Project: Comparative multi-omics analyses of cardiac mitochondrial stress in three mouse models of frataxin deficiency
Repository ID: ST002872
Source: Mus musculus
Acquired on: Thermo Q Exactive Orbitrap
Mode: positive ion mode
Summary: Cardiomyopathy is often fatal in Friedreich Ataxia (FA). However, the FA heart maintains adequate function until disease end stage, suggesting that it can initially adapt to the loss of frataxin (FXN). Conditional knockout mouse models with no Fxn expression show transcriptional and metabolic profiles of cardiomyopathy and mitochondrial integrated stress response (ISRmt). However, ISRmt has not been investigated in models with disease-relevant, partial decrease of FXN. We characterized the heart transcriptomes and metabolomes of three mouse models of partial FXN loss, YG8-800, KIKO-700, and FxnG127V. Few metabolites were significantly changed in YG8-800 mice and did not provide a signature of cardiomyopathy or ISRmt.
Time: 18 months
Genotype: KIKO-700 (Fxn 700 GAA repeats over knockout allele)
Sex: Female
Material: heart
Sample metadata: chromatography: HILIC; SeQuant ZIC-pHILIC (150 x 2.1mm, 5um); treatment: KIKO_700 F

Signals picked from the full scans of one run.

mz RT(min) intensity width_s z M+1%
416.374 13.27 5.6e4 88 - -
255.029 13.27 3.6e4 17 - -
284.197 13.27 3.3e4 39 - -
114.063 13.27 3.1e4 21 - -
462.043 13.27 2.7e4 12 - -
727.124 13.29 7.6e4 12 1 24
366.097 13.29 3.9e4 12 - -
952.104 13.29 2.7e4 9 - -
147.113 13.31 9.8e4 22 - -
408.029 13.31 4.0e4 17 - -
584.089 13.34 3.6e5 16 1 17
422.036 13.36 2.2e5 16 1 10
405.010 13.38 2.9e5 16 1 9
243.027 13.38 2.0e5 14 - -
127.039 13.38 1.5e5 14 - -
589.045 13.38 1.4e5 17 1 18
624.096 13.38 6.6e4 12 - -
207.005 13.38 5.8e4 14 - -
646.078 13.38 4.8e4 14 - -
665.040 13.38 2.9e4 14 - -
225.016 13.40 2.1e5 14 - -
538.084 13.40 6.7e4 14 - -
140.011 13.40 5.5e4 21 - -
611.027 13.40 3.7e4 17 - -
359.085 13.42 1.0e5 18 - -
521.067 13.45 5.2e4 13 - -
543.049 13.45 4.0e4 12 - -
98.984 13.45 3.8e4 20 - -
309.166 13.45 3.5e4 37 - -
424.960 13.45 3.2e4 18 - -
369.250 13.49 2.5e5 29 1 19
305.001 13.49 1.1e5 17 - -
402.978 13.49 9.2e4 18 - -
256.101 13.51 2.9e4 50 - -
744.083 13.53 1.8e5 16 1 32
277.103 13.56 6.2e4 12 - -
255.098 13.58 2.5e5 48 - -
566.079 13.58 3.7e4 15 - -
185.129 13.60 7.8e4 17 - -
186.113 13.62 2.7e4 289 - -
